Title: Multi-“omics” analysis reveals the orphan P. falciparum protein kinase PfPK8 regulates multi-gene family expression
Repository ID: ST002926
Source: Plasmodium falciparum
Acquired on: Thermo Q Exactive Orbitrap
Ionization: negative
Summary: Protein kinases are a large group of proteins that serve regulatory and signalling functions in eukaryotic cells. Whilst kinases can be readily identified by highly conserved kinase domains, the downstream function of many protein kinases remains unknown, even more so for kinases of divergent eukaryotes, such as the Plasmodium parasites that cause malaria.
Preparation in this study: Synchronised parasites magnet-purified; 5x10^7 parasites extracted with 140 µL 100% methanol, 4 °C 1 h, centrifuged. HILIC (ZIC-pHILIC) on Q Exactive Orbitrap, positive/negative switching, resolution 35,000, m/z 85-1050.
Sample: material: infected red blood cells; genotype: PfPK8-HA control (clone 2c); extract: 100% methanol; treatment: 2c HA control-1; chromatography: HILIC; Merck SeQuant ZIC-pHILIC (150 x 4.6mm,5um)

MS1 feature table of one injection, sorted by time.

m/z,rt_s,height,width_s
399.250,798,1.2e5,54
226.165,798,1.0e5,57
99.045,798,5.1e4,65
473.311,798,5.0e4,25
739.498,799,4.8e5,58
344.034,799,9.8e4,18
116.960,801,1.1e5,33
488.235,801,6.2e4,16
213.161,802,1.3e5,63
741.499,802,1.2e5,32
412.031,802,1.1e5,44
635.142,802,6.7e4,13
329.062,802,6.3e4,18
683.435,802,5.9e4,15
619.237,802,5.5e4,13
444.247,803,1.9e5,15
147.030,803,1.4e5,114
766.109,803,1.1e5,13
253.081,803,9.9e4,12
350.042,803,8.8e4,16
242.188,803,7.9e4,54
382.551,803,7.9e4,9
471.105,804,3.2e5,45
630.274,804,3.0e5,14
360.153,804,1.4e5,12
314.634,804,8.0e4,13
112.978,805,4.2e5,26
309.110,805,7.4e4,17
211.084,807,4.8e5,14
218.078,807,1.2e5,15
632.173,807,1.0e5,66
112.970,807,6.7e4,9
697.103,808,5.4e4,6
346.101,809,2.4e5,12
306.113,809,1.1e5,8
150.023,809,5.6e4,16
123.902,811,3.8e5,178
307.034,811,2.1e5,12
218.067,811,1.9e5,13
818.169,811,7.6e4,15
715.101,812,3.2e5,13
592.141,812,1.4e5,9
345.999,812,1.4e5,10
1024.561,812,1.1e5,15
558.147,812,9.0e4,14
386.036,812,8.0e4,17
1022.187,812,8.0e4,13
345.985,812,7.1e4,12
134.048,813,2.9e5,15
248.033,813,2.3e5,15
384.012,813,1.7e5,16
675.122,813,1.7e5,18
213.017,813,8.2e4,13
731.077,813,7.0e4,11
230.022,813,6.7e4,14
119.050,813,6.3e4,30
86.515,813,5.8e4,13
1040.183,814,1.7e5,9
390.020,814,1.1e5,17
798.393,814,1.0e5,12
1062.164,814,9.9e4,10
444.031,814,9.4e4,16
424.033,814,8.8e4,13
595.097,814,8.3e4,9
752.160,814,7.3e4,12
172.524,814,6.2e4,11
730.178,815,5.3e5,10
1000.205,815,1.1e5,12
257.078,815,1.1e5,12
557.144,815,1.1e5,16
1077.242,815,6.9e4,8
366.131,815,5.7e4,9
622.152,816,3.6e5,10
211.001,816,9.7e4,13
94.980,817,3.9e5,50
116.929,817,1.0e5,59
487.253,819,1.5e5,13
127.897,819,5.9e4,60
241.012,819,5.5e4,14
411.163,819,5.1e4,13
542.114,820,2.8e5,10
112.996,820,2.0e5,5
405.097,820,1.8e5,15
346.113,820,8.6e4,3
579.173,820,5.5e4,8
471.147,821,1.6e5,10
245.089,821,6.3e4,21
297.071,821,5.9e4,11
477.186,821,5.6e4,9
564.096,822,7.6e4,8
647.388,823,2.2e5,12
873.557,823,1.2e5,12
112.977,824,3.9e5,8
195.032,824,2.4e5,7
112.992,824,1.9e5,14
228.052,824,1.4e5,14
617.356,824,6.6e4,15
195.081,824,5.1e4,10
391.110,825,3.8e5,12
217.033,825,2.4e5,11
193.072,825,8.7e4,27
542.222,825,6.1e4,15
502.135,826,8.5e4,15
173.046,826,7.2e4,22
332.110,826,6.8e4,13
364.087,826,5.7e4,8
125.900,827,2.4e5,152
129.019,827,7.6e4,24
524.117,827,6.9e4,9
103.999,827,6.2e4,46
358.126,827,5.1e4,9
417.163,827,5.1e4,33
168.028,828,2.8e5,12
195.075,828,1.3e5,11
598.383,828,7.9e4,11
295.094,828,7.2e4,14
195.022,828,5.1e4,12
131.046,829,3.3e5,12
247.093,829,1.1e5,25
545.197,829,6.1e4,12
253.044,829,5.2e4,8
188.057,830,4.2e5,12
362.121,830,1.6e5,11
112.999,830,9.1e4,24
858.161,830,6.7e4,8
271.037,830,6.1e4,10
302.100,831,3.4e5,11
168.043,831,1.0e5,11
283.055,831,1.0e5,8
251.071,831,7.8e4,9
824.552,831,5.0e4,12
248.078,832,9.1e4,11
457.132,832,6.5e4,5
88.040,832,6.4e4,16
146.034,832,6.0e4,17
323.035,832,5.3e4,8
939.577,832,5.2e4,7
831.139,833,1.0e5,8
912.165,833,9.6e4,8
102.056,833,8.6e4,14
202.083,833,7.8e4,11
809.155,834,4.1e5,14
684.084,834,2.6e5,11
261.044,834,1.7e5,14
924.182,834,1.7e5,9
562.036,834,1.3e5,12
523.153,834,9.4e4,8
430.043,834,5.3e4,8
991.168,834,1.4e5,12
248.023,834,1.3e5,12
115.004,834,5.8e4,25
700.058,834,5.0e4,7
243.062,835,3.3e5,12
261.096,835,1.7e5,9
358.209,835,1.7e5,27
129.092,835,9.6e4,72
844.182,835,5.7e4,5
760.077,835,5.6e4,9
273.073,835,5.3e4,12
112.979,836,2.4e5,29
303.049,836,1.4e5,15
662.603,836,1.4e5,10
213.078,836,6.6e4,3
1004.647,836,6.5e4,8
187.073,836,5.3e4,13
556.140,836,5.2e4,5
543.061,836,5.0e4,5
568.156,837,1.5e5,13
230.054,837,1.1e5,11
265.083,837,1.1e5,13
410.027,837,1.1e5,9
964.163,837,1.1e5,9
297.243,837,5.8e4,8
340.126,837,5.6e4,13
404.045,837,5.2e4,13
1147.199,838,4.0e5,10
232.046,838,2.6e5,12
540.016,838,1.1e5,11
201.113,838,6.9e4,6
112.977,839,3.1e5,30
151.021,839,1.5e5,10
261.109,839,1.2e5,14
992.170,839,6.9e4,12
608.138,840,2.8e5,12
972.189,840,1.6e5,14
150.525,840,1.2e5,7
165.526,840,1.1e5,10
698.079,840,9.7e4,10
408.012,840,7.6e4,11
307.117,841,1.8e5,18
121.041,841,1.5e5,7
969.689,842,3.6e5,13
1122.730,842,3.0e5,12
469.064,842,1.4e5,11
153.067,842,9.6e4,7
243.614,842,9.1e4,12
490.242,842,7.4e4,10
107.690,843,2.0e5,13
423.153,843,1.8e5,14
348.106,843,1.1e5,15
